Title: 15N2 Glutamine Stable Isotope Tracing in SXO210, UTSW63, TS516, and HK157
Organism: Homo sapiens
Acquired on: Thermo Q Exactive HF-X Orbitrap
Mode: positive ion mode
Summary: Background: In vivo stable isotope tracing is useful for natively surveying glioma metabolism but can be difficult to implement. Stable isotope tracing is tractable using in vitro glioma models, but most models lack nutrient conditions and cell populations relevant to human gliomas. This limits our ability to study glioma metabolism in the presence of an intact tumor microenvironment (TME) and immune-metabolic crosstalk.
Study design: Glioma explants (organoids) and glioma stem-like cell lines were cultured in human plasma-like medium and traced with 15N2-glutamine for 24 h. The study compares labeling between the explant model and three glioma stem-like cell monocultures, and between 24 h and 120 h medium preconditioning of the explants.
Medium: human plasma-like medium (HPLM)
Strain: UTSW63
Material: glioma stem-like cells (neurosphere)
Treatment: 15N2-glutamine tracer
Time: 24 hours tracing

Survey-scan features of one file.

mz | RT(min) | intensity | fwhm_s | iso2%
800.612 | 1.10 | 1.9e5 | 6 | -
584.354 | 1.10 | 1.6e5 | 8 | -
300.859 | 1.10 | 1.3e5 | 9 | -
694.420 | 1.12 | 2.5e5 | 7 | -
672.407 | 1.12 | 2.3e5 | 13 | -
749.623 | 1.12 | 2.3e5 | 8 | -
817.647 | 1.12 | 2.0e5 | 7 | -
678.476 | 1.12 | 2.0e5 | 5 | -
650.393 | 1.12 | 2.0e5 | 13 | -
812.666 | 1.12 | 1.9e5 | 5 | -
557.009 | 1.12 | 1.8e5 | 7 | -
777.581 | 1.12 | 1.5e5 | 8 | -
816.572 | 1.12 | 1.4e5 | 18 | -
374.362 | 1.12 | 1.3e5 | 14 | -
523.470 | 1.12 | 9.4e4 | 11 | -
456.403 | 1.13 | 2.9e5 | 16 | -
756.589 | 1.13 | 2.4e5 | 11 | -
743.538 | 1.13 | 2.0e5 | 6 | -
675.541 | 1.13 | 2.0e5 | 25 | -
606.368 | 1.13 | 1.7e5 | 13 | -
578.520 | 1.13 | 1.6e5 | 22 | -
512.984 | 1.13 | 1.5e5 | 7 | -
452.372 | 1.13 | 1.4e5 | 22 | -
455.391 | 1.13 | 1.4e5 | 16 | -
626.520 | 1.13 | 1.3e5 | 13 | -
542.336 | 1.13 | 1.1e5 | 7 | -
195.122 | 1.13 | 7.6e4 | 10 | -
363.288 | 1.13 | 7.1e4 | 7 | -
429.375 | 1.15 | 2.3e5 | 25 | -
183.077 | 1.15 | 1.4e5 | 10 | -
562.342 | 1.15 | 1.4e5 | 8 | -
540.329 | 1.15 | 1.2e5 | 16 | -
379.248 | 1.15 | 1.1e5 | 15 | -
793.591 | 1.15 | 1.1e5 | 7 | -
372.346 | 1.15 | 9.1e4 | 21 | -
113.059 | 1.15 | 8.2e4 | 7 | -
97.076 | 1.17 | 2.4e5 | 7 | -
250.093 | 1.17 | 2.4e5 | 7 | -
199.180 | 1.17 | 2.1e5 | 8 | -
90.091 | 1.17 | 2.0e5 | 14 | -
136.112 | 1.17 | 1.4e5 | 5 | -
229.198 | 1.17 | 1.2e5 | 15 | -
300.289 | 1.17 | 1.1e5 | 8 | -
131.162 | 1.19 | 1.7e5 | 31 | -
648.378 | 1.19 | 1.1e5 | 15 | -
550.627 | 1.19 | 9.9e4 | 17 | -
814.557 | 1.21 | 2.1e5 | 31 | -
608.382 | 1.21 | 1.8e5 | 9 | -
764.603 | 1.21 | 1.0e5 | 16 | -
736.429 | 1.21 | 8.0e4 | 10 | -
288.289 | 1.21 | 7.4e4 | 9 | -
93.021 | 1.23 | 7.8e4 | 18 | -
520.331 | 1.25 | 1.8e5 | 16 | -
325.247 | 1.25 | 1.1e5 | 8 | -
424.341 | 1.25 | 1.0e5 | 23 | -
604.352 | 1.25 | 1.0e5 | 17 | -
443.271 | 1.25 | 9.1e4 | 8 | -
841.576 | 1.25 | 6.4e4 | 17 | -
791.560 | 1.27 | 2.5e5 | 45 | -
328.320 | 1.27 | 1.3e5 | 17 | -
762.525 | 1.27 | 1.2e5 | 15 | -
838.558 | 1.27 | 7.7e4 | 14 | -
401.344 | 1.29 | 1.3e5 | 25 | -
292.274 | 1.29 | 1.1e5 | 21 | -
155.106 | 1.29 | 9.5e4 | 9 | -
213.159 | 1.29 | 7.3e4 | 18 | -
658.582 | 1.29 | 7.3e4 | 15 | -
607.554 | 1.29 | 7.2e4 | 20 | -
546.353 | 1.31 | 1.2e5 | 25 | -
246.151 | 1.31 | 1.2e5 | 12 | -
815.560 | 1.31 | 1.1e5 | 25 | -
415.252 | 1.31 | 5.9e4 | 13 | -
135.101 | 1.33 | 2.8e5 | 8 | -
258.278 | 1.33 | 2.4e5 | 28 | -
99.091 | 1.33 | 1.2e5 | 7 | -
290.279 | 1.33 | 8.9e4 | 5 | -
170.096 | 1.33 | 6.3e4 | 8 | -
785.487 | 1.33 | 5.6e4 | 24 | -
398.325 | 1.34 | 2.6e5 | 37 | -
476.305 | 1.34 | 2.4e5 | 17 | -
84.508 | 1.34 | 1.7e5 | 7 | -
242.247 | 1.34 | 1.6e5 | 32 | -
525.373 | 1.34 | 1.0e5 | 35 | -
889.576 | 1.34 | 7.9e4 | 12 | -
399.357 | 1.34 | 6.2e4 | 29 | -
254.222 | 1.34 | 6.2e4 | 20 | -
263.080 | 1.36 | 2.8e5 | 17 | -
195.123 | 1.36 | 2.7e5 | 9 | -
427.359 | 1.36 | 2.6e5 | 30 | -
156.138 | 1.36 | 1.5e5 | 14 | -
843.591 | 1.36 | 1.1e5 | 31 | -
316.264 | 1.36 | 9.5e4 | 20 | -
548.369 | 1.36 | 8.5e4 | 12 | -
874.784 | 1.36 | 8.2e4 | 10 | -
826.569 | 1.36 | 7.8e4 | 29 | -
902.813 | 1.36 | 7.8e4 | 17 | -
136.086 | 1.36 | 7.6e4 | 9 | -
550.489 | 1.36 | 7.2e4 | 15 | -
158.117 | 1.36 | 7.1e4 | 12 | -
656.567 | 1.36 | 6.3e4 | 9 | -
725.554 | 1.36 | 5.9e4 | 28 | -
792.494 | 1.36 | 5.9e4 | 14 | -
825.558 | 1.36 | 5.5e4 | 27 | -
72.566 | 1.36 | 4.0e4 | 12 | -
288.252 | 1.38 | 2.7e5 | 33 | -
371.226 | 1.38 | 1.3e5 | 9 | -
726.503 | 1.38 | 7.9e4 | 5 | -
355.069 | 1.38 | 4.7e4 | 7 | -
87.055 | 1.38 | 4.6e4 | 13 | -
131.117 | 1.38 | 4.4e4 | 10 | -
124.087 | 1.40 | 2.2e5 | 12 | -
812.540 | 1.40 | 8.6e4 | 18 | -
361.364 | 1.42 | 1.3e5 | 22 | -
756.588 | 1.42 | 9.4e4 | 14 | -
741.526 | 1.42 | 9.1e4 | 15 | -
443.231 | 1.44 | 2.5e5 | 47 | -
742.477 | 1.44 | 4.4e4 | 12 | -
327.200 | 1.46 | 1.9e5 | 15 | -
116.070 | 1.46 | 9.7e4 | 13 | -
231.250 | 1.46 | 6.9e4 | 24 | -
792.997 | 1.46 | 5.4e4 | 12 | -
198.127 | 1.48 | 1.9e5 | 22 | -
528.666 | 1.48 | 5.4e4 | 14 | -
100.075 | 1.50 | 2.4e5 | 9 | -
482.235 | 1.50 | 1.5e5 | 25 | -
466.327 | 1.50 | 1.0e5 | 27 | -
816.572 | 1.50 | 1.0e5 | 8 | -
520.338 | 1.50 | 9.5e4 | 32 | -
345.230 | 1.50 | 9.0e4 | 14 | -
544.337 | 1.50 | 8.6e4 | 17 | -
334.337 | 1.50 | 6.7e4 | 22 | -
113.107 | 1.52 | 1.5e5 | 27 | -
186.112 | 1.52 | 1.3e5 | 12 | -
402.178 | 1.52 | 5.5e4 | 10 | -
318.299 | 1.54 | 1.2e5 | 29 | -
495.326 | 1.54 | 1.1e5 | 29 | -
532.338 | 1.54 | 7.5e4 | 28 | -
159.112 | 1.54 | 7.4e4 | 13 | -
126.091 | 1.54 | 6.4e4 | 39 | -
277.104 | 1.54 | 6.2e4 | 8 | -
172.152 | 1.54 | 5.9e4 | 33 | -
431.084 | 1.54 | 4.2e4 | 7 | -
658.583 | 1.54 | 3.9e4 | 9 | -
261.130 | 1.56 | 8.7e4 | 8 | -
508.338 | 1.56 | 6.3e4 | 33 | -
372.309 | 1.58 | 2.0e5 | 37 | -
275.276 | 1.58 | 2.0e5 | 33 | -
371.325 | 1.58 | 1.4e5 | 28 | -
304.247 | 1.58 | 1.0e5 | 16 | -
399.328 | 1.58 | 7.5e4 | 32 | -
771.510 | 1.58 | 6.2e4 | 18 | -
113.070 | 1.58 | 5.2e4 | 20 | -
782.603 | 1.59 | 1.2e5 | 18 | -
332.261 | 1.59 | 7.9e4 | 13 | -
84.063 | 1.59 | 7.8e4 | 177 | -
762.525 | 1.59 | 7.5e4 | 10 | -
672.406 | 1.59 | 7.2e4 | 12 | -
100.112 | 1.59 | 5.9e4 | 15 | -
97.039 | 1.59 | 4.6e4 | 17 | -
76.039 | 1.59 | 4.4e4 | 14 | -
288.288 | 1.59 | 4.4e4 | 7 | -
145.097 | 1.59 | 4.2e4 | 15 | -
142.116 | 1.61 | 9.1e4 | 39 | -
302.304 | 1.61 | 7.6e4 | 46 | -
113.115 | 1.63 | 6.1e4 | 25 | -
841.574 | 1.63 | 3.8e4 | 13 | -
521.341 | 1.63 | 3.4e4 | 15 | -
217.104 | 1.65 | 2.7e5 | 8 | -
79.989 | 1.65 | 1.5e5 | 42 | -
504.306 | 1.65 | 1.5e5 | 42 | -
150.112 | 1.65 | 1.4e5 | 159 | -
212.148 | 1.65 | 1.3e5 | 9 | -
133.085 | 1.65 | 6.7e4 | 16 | -
204.104 | 1.65 | 6.6e4 | 9 | -
382.043 | 1.65 | 3.8e4 | 18 | -
172.096 | 1.67 | 2.2e5 | 12 | -
304.397 | 1.67 | 1.6e5 | 12 | -
268.262 | 1.67 | 1.5e5 | 31 | -
438.296 | 1.67 | 8.9e4 | 9 | -
233.078 | 1.67 | 7.8e4 | 8 | -
391.319 | 1.67 | 6.2e4 | 44 | -
227.211 | 1.67 | 5.8e4 | 8 | -
530.322 | 1.67 | 5.5e4 | 28 | -
78.955 | 1.67 | 5.5e4 | 14 | -
779.575 | 1.67 | 5.3e4 | 10 | -
760.618 | 1.67 | 4.5e4 | 9 | -
528.306 | 1.67 | 3.5e4 | 10 | -
352.131 | 1.69 | 6.4e4 | 9 | -
339.344 | 1.69 | 6.3e4 | 30 | -
795.570 | 1.69 | 5.4e4 | 8 | -
242.077 | 1.69 | 5.3e4 | 13 | -
254.211 | 1.69 | 5.1e4 | 18 | -
483.102 | 1.69 | 4.9e4 | 9 | -
94.929 | 1.69 | 4.8e4 | 6 | -
301.284 | 1.71 | 1.2e5 | 22 | -
304.270 | 1.71 | 7.5e4 | 29 | -
213.240 | 1.71 | 5.2e4 | 8 | -
128.107 | 1.71 | 4.2e4 | 12 | -
304.285 | 1.73 | 1.0e5 | 22 | -
140.106 | 1.73 | 7.9e4 | 53 | -
208.117 | 1.73 | 7.8e4 | 30 | -
313.273 | 1.73 | 6.1e4 | 27 | -
189.069 | 1.73 | 5.8e4 | 7 | -
758.597 | 1.73 | 5.5e4 | 6 | -
799.636 | 1.73 | 2.8e4 | 9 | -
370.294 | 1.75 | 1.1e5 | 25 | -
481.310 | 1.75 | 1.1e5 | 32 | -
340.292 | 1.75 | 6.8e4 | 30 | -
307.110 | 1.75 | 6.8e4 | 13 | -
82.052 | 1.75 | 6.5e4 | 60 | -
87.055 | 1.75 | 6.4e4 | 53 | -
139.987 | 1.75 | 6.0e4 | 20 | -
160.901 | 1.75 | 5.9e4 | 9 | -
170.096 | 1.75 | 4.9e4 | 24 | -
304.199 | 1.77 | 1.8e5 | 14 | -
502.290 | 1.77 | 1.4e5 | 42 | -
271.318 | 1.77 | 9.3e4 | 42 | -
304.316 | 1.77 | 8.4e4 | 17 | -
468.307 | 1.77 | 5.9e4 | 29 | -
841.646 | 1.77 | 5.5e4 | 14 | -
75.043 | 1.77 | 3.7e4 | 24 | -
304.289 | 1.79 | 2.2e5 | 17 | -
331.204 | 1.79 | 1.2e5 | 14 | -
251.991 | 1.79 | 3.6e4 | 18 | -
304.337 | 1.79 | 3.5e4 | 15 | -
99.055 | 1.81 | 2.4e5 | 198 | -
756.585 | 1.81 | 4.9e4 | 18 | -
262.110 | 1.81 | 4.3e4 | 12 | -
304.290 | 1.83 | 2.1e5 | 16 | -
213.097 | 1.83 | 1.8e5 | 32 | -
285.333 | 1.83 | 1.1e5 | 30 | -
282.278 | 1.83 | 9.5e4 | 40 | -
188.091 | 1.83 | 8.0e4 | 88 | -
176.875 | 1.83 | 6.0e4 | 9 | -
304.331 | 1.83 | 5.9e4 | 30 | -
136.112 | 1.83 | 3.7e4 | 21 | -
130.049 | 1.83 | 3.5e4 | 17 | -
143.081 | 1.83 | 3.1e4 | 9 | -
343.294 | 1.84 | 2.7e5 | 35 | -
240.231 | 1.84 | 2.6e5 | 27 | -
309.126 | 1.84 | 1.2e5 | 10 | -
132.065 | 1.84 | 6.1e4 | 29 | -
100.112 | 1.84 | 5.9e4 | 28 | -
337.272 | 1.84 | 5.4e4 | 27 | -
107.085 | 1.84 | 5.4e4 | 25 | -
304.264 | 1.84 | 5.1e4 | 17 | -
419.770 | 1.84 | 4.8e4 | 12 | -
106.086 | 1.84 | 4.6e4 | 15 | -
98.096 | 1.84 | 4.3e4 | 9 | -
105.070 | 1.84 | 4.3e4 | 13 | -
305.402 | 1.84 | 3.6e4 | 21 | -
482.322 | 1.86 | 1.2e5 | 40 | -
326.276 | 1.86 | 1.0e5 | 18 | -
147.055 | 1.86 | 9.3e4 | 13 | -
186.123 | 1.86 | 9.2e4 | 16 | -
306.262 | 1.86 | 9.1e4 | 25 | -
454.291 | 1.86 | 9.0e4 | 30 | -
304.327 | 1.86 | 7.9e4 | 20 | -
313.364 | 1.86 | 5.7e4 | 25 | -
232.065 | 1.86 | 4.9e4 | 9 | -
835.599 | 1.86 | 2.6e4 | 7 | -
102.055 | 1.88 | 2.0e5 | 7 | -
304.312 | 1.88 | 1.5e5 | 8 | -
189.052 | 1.88 | 8.2e4 | 6 | -
89.059 | 1.88 | 8.1e4 | 7 | -
73.039 | 1.88 | 5.6e4 | 22 | -
270.102 | 1.88 | 4.9e4 | 16 | -
145.097 | 1.88 | 4.9e4 | 16 | -
166.107 | 1.88 | 4.4e4 | 22 | -
576.505 | 1.88 | 2.8e4 | 9 | -
132.101 | 1.90 | 2.1e5 | 10 | -
763.594 | 1.90 | 5.8e4 | 15 | -
304.278 | 1.90 | 5.4e4 | 21 | -
227.175 | 1.90 | 5.0e4 | 15 | -
523.244 | 1.90 | 4.4e4 | 14 | -
518.320 | 1.90 | 3.1e4 | 8 | -
383.216 | 1.90 | 3.0e4 | 13 | -
498.345 | 1.90 | 2.5e4 | 12 | -
198.185 | 1.92 | 2.5e5 | 9 | -
467.294 | 1.92 | 2.1e5 | 32 | -
304.398 | 1.92 | 1.9e5 | 24 | -
282.145 | 1.92 | 1.3e5 | 10 | -
210.079 | 1.92 | 1.3e5 | 151 | -
208.169 | 1.92 | 1.2e5 | 20 | -
363.288 | 1.92 | 1.1e5 | 40 | -
108.080 | 1.92 | 7.3e4 | 45 | -
130.086 | 1.92 | 6.9e4 | 9 | -
344.298 | 1.92 | 6.6e4 | 28 | -
124.112 | 1.92 | 2.8e4 | 9 | -
180.174 | 1.94 | 1.2e5 | 10 | -
770.507 | 1.94 | 6.6e4 | 23 | -
524.296 | 1.94 | 5.4e4 | 25 | -
75.067 | 1.94 | 4.2e4 | 24 | -
825.557 | 1.94 | 4.1e4 | 10 | -
776.554 | 1.94 | 3.4e4 | 10 | -
86.060 | 1.96 | 1.2e5 | 43 | -
304.316 | 1.96 | 7.7e4 | 13 | -
163.148 | 1.96 | 6.5e4 | 10 | -
246.242 | 1.96 | 4.9e4 | 18 | -
680.438 | 1.96 | 4.0e4 | 13 | -
146.980 | 1.96 | 3.0e4 | 10 | -
304.310 | 1.98 | 2.6e5 | 42 | -
214.035 | 1.98 | 9.4e4 | 17 | -
478.291 | 1.98 | 6.4e4 | 10 | -
244.226 | 1.98 | 6.1e4 | 14 | -
128.107 | 1.98 | 5.5e4 | 10 | -
518.263 | 1.98 | 4.5e4 | 23 | -
725.554 | 1.98 | 4.1e4 | 8 | -
488.272 | 2.00 | 1.1e5 | 27 | -
504.246 | 2.00 | 8.5e4 | 37 | -
202.107 | 2.00 | 8.2e4 | 16 | -
131.117 | 2.00 | 5.1e4 | 12 | -
280.262 | 2.00 | 5.0e4 | 8 | -
310.200 | 2.00 | 4.9e4 | 28 | -
755.538 | 2.00 | 4.1e4 | 8 | -
578.520 | 2.00 | 3.4e4 | 14 | -
118.061 | 2.02 | 2.4e5 | 9 | -
452.275 | 2.02 | 1.7e5 | 25 | -
798.538 | 2.02 | 1.3e5 | 25 | -
76.073 | 2.02 | 1.0e5 | 44 | -
311.257 | 2.02 | 9.6e4 | 36 | -
187.143 | 2.02 | 8.0e4 | 8 | -
170.117 | 2.02 | 5.4e4 | 14 | -
826.569 | 2.02 | 4.6e4 | 14 | -
655.563 | 2.02 | 4.1e4 | 15 | -
169.133 | 2.02 | 3.3e4 | 8 | -
544.336 | 2.02 | 3.1e4 | 9 | -
212.163 | 2.04 | 2.2e5 | 7 | -
153.063 | 2.04 | 1.9e5 | 12 | -
112.086 | 2.04 | 1.6e5 | 156 | -
230.174 | 2.04 | 1.4e5 | 5 | -
402.356 | 2.04 | 7.7e4 | 24 | -
76.074 | 2.04 | 5.6e4 | 47 | -
252.156 | 2.04 | 5.5e4 | 5 | -
285.093 | 2.04 | 3.4e4 | 8 | -
208.020 | 2.04 | 2.9e4 | 10 | -
142.122 | 2.04 | 2.5e4 | 8 | -
124.086 | 2.06 | 1.7e5 | 6 | -
312.325 | 2.06 | 1.3e5 | 22 | -
426.260 | 2.06 | 7.3e4 | 20 | -
103.086 | 2.06 | 6.9e4 | 46 | -
142.097 | 2.06 | 5.5e4 | 5 | -
76.058 | 2.06 | 5.4e4 | 30 | -
184.169 | 2.06 | 4.8e4 | 5 | -
415.210 | 2.06 | 4.6e4 | 19 | -
169.037 | 2.06 | 4.4e4 | 13 | -
110.060 | 2.06 | 3.3e4 | 9 | -
167.079 | 2.06 | 3.2e4 | 10 | -
314.340 | 2.08 | 2.2e5 | 36 | -
228.120 | 2.08 | 2.0e5 | 7 | -
430.388 | 2.08 | 8.3e4 | 22 | -
242.077 | 2.08 | 6.4e4 | 31 | -
256.299 | 2.08 | 5.2e4 | 29 | -
102.055 | 2.08 | 5.0e4 | 7 | -
125.071 | 2.09 | 1.3e5 | 6 | -
113.070 | 2.09 | 1.2e5 | 8 | -
276.267 | 2.09 | 9.5e4 | 25 | -
127.061 | 2.09 | 9.1e4 | 5 | -
96.044 | 2.09 | 9.0e4 | 13 | -
342.372 | 2.09 | 8.2e4 | 40 | -
119.089 | 2.09 | 6.4e4 | 9 | -
254.222 | 2.09 | 6.2e4 | 20 | -
368.063 | 2.09 | 4.3e4 | 16 | -
346.309 | 2.09 | 4.3e4 | 17 | -
98.096 | 2.09 | 3.1e4 | 14 | -
242.283 | 2.09 | 3.1e4 | 13 | -
284.989 | 2.09 | 2.4e4 | 7 | -
119.060 | 2.11 | 1.6e5 | 6 | -
304.395 | 2.11 | 1.1e5 | 13 | -
355.068 | 2.11 | 6.2e4 | 33 | -
365.304 | 2.11 | 5.1e4 | 29 | -
77.627 | 2.11 | 2.9e4 | 7 | -
139.050 | 2.11 | 2.9e4 | 9 | -
224.846 | 2.13 | 1.0e5 | 5 | -
97.039 | 2.13 | 9.5e4 | 20 | -
128.070 | 2.13 | 7.1e4 | 19 | -
172.115 | 2.13 | 4.9e4 | 43 | -
227.211 | 2.13 | 4.2e4 | 19 | -
526.313 | 2.13 | 4.2e4 | 20 | -
164.081 | 2.13 | 3.9e4 | 10 | -
268.103 | 2.13 | 3.9e4 | 13 | -
88.021 | 2.13 | 3.8e4 | 16 | -
812.539 | 2.15 | 9.0e4 | 24 | -
140.985 | 2.15 | 6.7e4 | 45 | -
382.043 | 2.15 | 5.4e4 | 6 | -
129.065 | 2.15 | 3.5e4 | 21 | -
402.178 | 2.17 | 6.3e4 | 45 | -
136.112 | 2.17 | 4.8e4 | 7 | -
228.231 | 2.17 | 4.7e4 | 16 | -
110.060 | 2.17 | 2.4e4 | 17 | -
348.325 | 2.19 | 4.7e4 | 22 | -
796.522 | 2.19 | 4.6e4 | 26 | -
444.234 | 2.19 | 3.5e4 | 8 | -
304.283 | 2.19 | 3.2e4 | 5 | -
313.328 | 2.19 | 2.2e4 | 7 | -
304.285 | 2.21 | 7.6e4 | 10 | -
385.089 | 2.21 | 5.1e4 | 36 | -
118.068 | 2.21 | 4.9e4 | 16 | -
789.543 | 2.21 | 4.6e4 | 9 | -
549.485 | 2.21 | 4.4e4 | 13 | -
